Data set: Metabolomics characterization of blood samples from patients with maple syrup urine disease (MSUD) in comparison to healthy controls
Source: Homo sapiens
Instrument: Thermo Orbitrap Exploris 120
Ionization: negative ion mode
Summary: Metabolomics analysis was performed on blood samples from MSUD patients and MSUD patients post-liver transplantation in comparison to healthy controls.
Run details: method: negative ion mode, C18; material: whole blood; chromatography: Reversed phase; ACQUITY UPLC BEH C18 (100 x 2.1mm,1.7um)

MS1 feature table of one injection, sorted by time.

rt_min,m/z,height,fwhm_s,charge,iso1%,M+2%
1.62,132.9453,1.2e6,21,-,-,-
1.62,295.0934,5.0e5,7,-,-,-
1.64,172.9851,3.9e5,29,-,-,-
1.64,89.0201,3.9e5,7,-,-,-
1.64,89.0386,1.0e6,3,-,-,-
1.64,89.0248,8.0e5,4,-,-,-
1.65,273.0547,4.9e5,8,-,-,-
1.65,281.1166,3.3e5,11,-,-,-
1.66,128.0343,1.7e6,9,-,-,-
1.66,263.0258,3.7e5,6,-,-,-
1.66,360.0868,3.2e5,10,-,-,-
1.66,265.0230,3.1e5,5,-,-,-
1.66,119.9460,6.5e5,30,-,-,-
1.67,80.9738,1.9e6,1,-,-,-
1.67,89.0081,8.9e5,8,-,-,-
1.67,294.9756,3.5e5,4,-,-,-
1.67,90.0266,1.8e6,2,-,-,-
1.67,283.0827,4.4e5,8,1,19,-
1.67,237.0903,1.7e6,9,1,13,-
1.68,117.0547,5.3e5,9,-,-,-
1.68,171.0072,5.0e5,16,-,-,-
1.68,243.0354,3.0e5,7,-,-,-
1.69,229.0584,3.5e5,8,-,-,-
1.69,80.9738,2.0e6,5,-,-,-
1.69,115.0198,5.6e5,14,-,-,-
1.69,227.0614,1.0e6,9,-,-,-
1.69,191.0820,3.6e5,10,-,-,-
1.70,170.1057,1.4e6,8,-,-,-
1.70,90.9858,5.3e5,1,-,-,-
1.70,152.0757,5.0e5,7,-,-,-
1.70,168.0961,3.4e5,8,-,-,-
1.70,96.9501,2.9e5,1,-,-,-
1.70,89.0069,5.5e5,1,-,-,-
1.70,253.0643,4.1e5,8,-,-,-
1.71,89.0393,8.7e5,3,-,-,-
1.71,96.9864,3.2e5,3,-,-,-
1.71,356.1637,3.3e5,5,-,-,-
1.71,128.0343,1.6e6,3,-,-,-
1.72,96.9510,3.3e5,12,-,-,-
1.73,164.0321,3.6e5,5,-,-,-
1.74,351.1322,4.6e5,6,-,-,-
1.74,300.0467,3.6e5,9,-,-,-
1.75,387.0964,3.0e5,7,-,-,-
1.75,147.0443,1.1e6,9,-,-,-
1.75,248.0328,8.5e5,9,-,-,-
1.75,259.9915,3.8e5,15,-,-,-
1.75,284.0303,3.4e5,9,-,-,-
1.76,222.0299,2.3e6,10,1,12,36
1.76,238.0040,5.4e5,9,-,-,-
1.76,333.0938,3.0e5,13,-,-,-
1.76,268.0232,9.2e5,12,-,-,-
1.76,278.0520,8.1e5,12,1,25,14
1.76,257.9943,5.2e5,14,-,-,-
1.77,276.0852,7.8e5,9,-,-,-
1.77,270.0204,4.3e5,11,-,-,-
1.77,128.9586,1.4e6,2,-,-,-
1.77,249.0491,3.5e5,8,-,-,-
1.77,80.9738,1.7e6,2,-,-,-
1.79,128.9586,1.4e6,2,-,-,-
1.79,94.9240,3.5e6,1,-,-,-
1.80,90.9875,4.7e5,2,-,-,-
1.80,128.0343,1.7e6,25,-,-,-
1.80,158.9777,1.9e6,12,-,-,-
1.80,289.9443,3.5e5,14,-,-,-
1.81,94.9240,3.6e6,3,-,-,-
1.83,158.9777,2.0e6,1,-,-,-
1.83,160.9347,4.9e5,21,-,-,-
1.84,96.9869,3.1e5,3,-,-,-
1.84,324.9130,4.2e5,4,-,-,-
1.85,131.0452,1.2e6,8,-,-,-
1.85,170.8325,4.4e5,5,-,-,-
1.85,326.9101,4.2e5,4,-,-,-
1.86,94.9240,2.7e6,10,-,-,-
1.86,128.9586,1.1e6,2,-,-,-
1.86,96.9858,3.6e5,1,-,-,-
1.87,104.0342,7.5e5,11,-,-,-
1.87,136.8907,5.0e5,8,-,-,-
1.87,131.0452,1.1e6,7,-,-,-
1.88,80.9738,1.9e6,5,-,-,-
1.88,82.9708,8.2e5,3,-,-,-
1.89,153.8677,1.2e6,14,-,-,-
1.89,89.0083,7.5e5,1,-,-,-
1.89,155.8646,8.4e5,13,-,-,-
1.90,130.0864,2.0e6,2,-,-,-
1.90,89.0075,8.2e5,2,-,-,-
1.90,121.0285,4.2e5,37,-,-,-
1.90,96.9506,4.0e5,4,-,-,-
1.91,80.9738,1.8e6,2,-,-,-
1.92,96.9858,3.8e5,3,-,-,-
1.93,132.0293,1.2e6,21,-,-,-
1.93,145.0609,8.6e5,6,-,-,-
1.93,80.9738,2.0e6,3,-,-,-
1.94,92.9269,2.7e6,3,-,-,-
1.94,132.9453,1.2e6,4,-,-,-
1.95,130.0867,1.6e6,2,-,-,-
1.96,102.9557,1.5e6,1,-,-,-
1.96,112.9848,2.5e6,1,-,-,-
1.96,199.0064,3.0e5,16,-,-,-
1.96,134.8936,7.9e5,1,-,-,-
1.97,89.0081,8.3e5,5,-,-,-
1.97,92.9271,2.2e6,1,-,-,-
1.98,130.0867,1.9e6,2,-,-,-
1.98,116.0707,5.9e5,60,-,-,-
1.98,210.9496,3.6e5,31,-,-,-
1.99,89.0249,5.0e5,2,-,-,-
1.99,112.9848,2.3e6,2,-,-,-
1.99,187.0006,3.8e5,19,-,-,-
2.00,132.9453,1.2e6,4,-,-,-
2.01,89.0201,3.4e5,1,-,-,-
2.01,89.0276,3.4e5,1,-,-,-
2.02,89.0071,7.3e5,2,-,-,-
2.03,89.0387,8.6e5,2,-,-,-
2.03,200.9207,4.1e5,21,-,-,-
2.04,82.9708,8.6e5,9,-,-,-
2.04,92.9269,2.0e6,2,-,-,-
2.04,90.0267,1.9e6,13,-,-,-
2.05,82.9708,8.6e5,18,-,-,-
2.05,91.0190,6.3e5,1,-,-,-
2.05,89.0084,8.5e5,2,-,-,-
2.06,89.0201,3.5e5,3,-,-,-
2.06,96.9510,3.2e5,3,-,-,-
2.07,89.0071,7.5e5,2,-,-,-
2.07,90.9858,5.4e5,2,-,-,-
2.07,133.0133,4.7e5,30,-,-,-
2.07,154.8976,3.1e5,31,-,-,-
2.08,192.9754,6.8e5,76,-,-,-
2.08,158.9777,3.0e6,16,-,-,-
2.08,80.9738,1.9e6,3,-,-,-
2.08,193.8150,1.0e6,79,-,-,-
2.08,184.9436,4.3e5,23,-,-,-
2.09,130.0868,1.5e6,2,-,-,-
2.09,201.8015,2.1e6,79,1,4,-
2.09,103.0390,6.5e5,32,-,-,-
2.09,159.8592,1.1e6,212,-,-,-
2.10,215.8858,1.8e6,28,-,-,-
2.10,249.8657,3.8e5,19,-,-,-
2.10,213.8887,3.0e6,27,-,-,-
2.10,130.0864,1.9e6,3,-,-,-
2.10,122.8931,8.8e5,12,-,-,-
2.10,251.8628,3.4e5,24,-,-,-
2.11,157.8621,1.8e6,229,-,-,-
2.12,196.8108,3.8e5,45,-,-,-
2.12,127.8692,3.2e5,29,-,-,-
2.12,80.9738,1.6e6,2,-,-,-
2.13,89.0393,8.8e5,1,-,-,-
2.13,89.0086,6.8e5,1,-,-,-
2.13,90.0269,1.7e6,2,-,-,-
2.13,198.8078,4.8e5,79,-,-,-
2.13,125.8721,4.6e5,38,-,-,-
2.13,217.8829,3.4e5,23,-,-,-
2.14,360.1410,7.6e5,13,-,-,-
2.14,208.9530,2.9e5,31,-,-,-
2.15,180.8989,3.0e5,80,-,-,-
2.17,182.9465,4.9e5,28,1,15,-
2.17,80.9738,1.5e6,2,-,-,-
2.18,92.9269,1.5e6,50,-,-,-
2.19,158.9777,3.7e6,6,-,-,-
2.19,78.9579,2.3e6,2,-,-,-
2.20,89.0082,8.2e5,2,-,-,-
2.20,89.0201,4.0e5,2,-,-,-
2.21,78.9579,1.9e6,2,-,-,-
2.21,80.9738,1.4e6,3,-,-,-
2.21,89.0388,8.1e5,2,-,-,-
2.22,89.0247,5.6e5,2,-,-,-
2.23,89.0263,3.2e5,3,-,-,-
2.24,89.0202,3.1e5,1,-,-,-
2.24,130.0866,1.6e6,1,-,-,-
2.25,89.0082,8.1e5,2,-,-,-
2.26,89.0385,8.0e5,2,-,-,-
2.26,89.0202,3.5e5,5,-,-,-
2.27,89.0262,4.9e5,2,-,-,-
2.29,89.0261,5.3e5,2,-,-,-
2.29,89.0188,3.2e5,2,-,-,-
2.30,89.0394,7.3e5,6,-,-,-
2.30,91.0191,6.5e5,2,-,-,-
2.31,90.9867,6.5e5,2,-,-,-
2.32,89.0080,7.4e5,3,-,-,-
2.32,78.9579,1.2e6,15,-,-,-
2.33,217.1189,6.5e5,10,-,-,-
2.34,91.0050,6.5e5,1,-,-,-
2.34,122.8931,7.7e5,16,-,-,-
2.34,130.0864,1.8e6,7,-,-,-
2.35,417.1622,1.2e6,13,-,-,-
2.35,80.9738,1.3e6,2,-,-,-
2.39,89.0201,3.2e5,4,-,-,-
2.40,89.0385,6.9e5,2,-,-,-
2.41,91.0182,6.3e5,3,-,-,-
2.43,244.1300,7.3e5,12,-,-,-
2.43,130.9827,6.7e5,20,-,-,-
2.43,90.0266,1.5e6,7,-,-,-
2.44,218.9819,3.5e5,44,-,-,-
2.46,190.9278,5.5e5,68,-,-,-
2.48,148.9489,2.8e6,40,-,-,-
2.48,130.0864,1.8e6,7,-,-,-
2.48,203.0042,8.5e5,73,-,-,-
2.49,112.9846,3.7e6,32,-,-,-
2.49,90.0270,1.3e6,2,-,-,-
2.49,130.9826,7.0e5,2,-,-,-
2.51,156.9985,5.1e5,73,-,-,-
2.51,89.0385,6.6e5,2,-,-,-
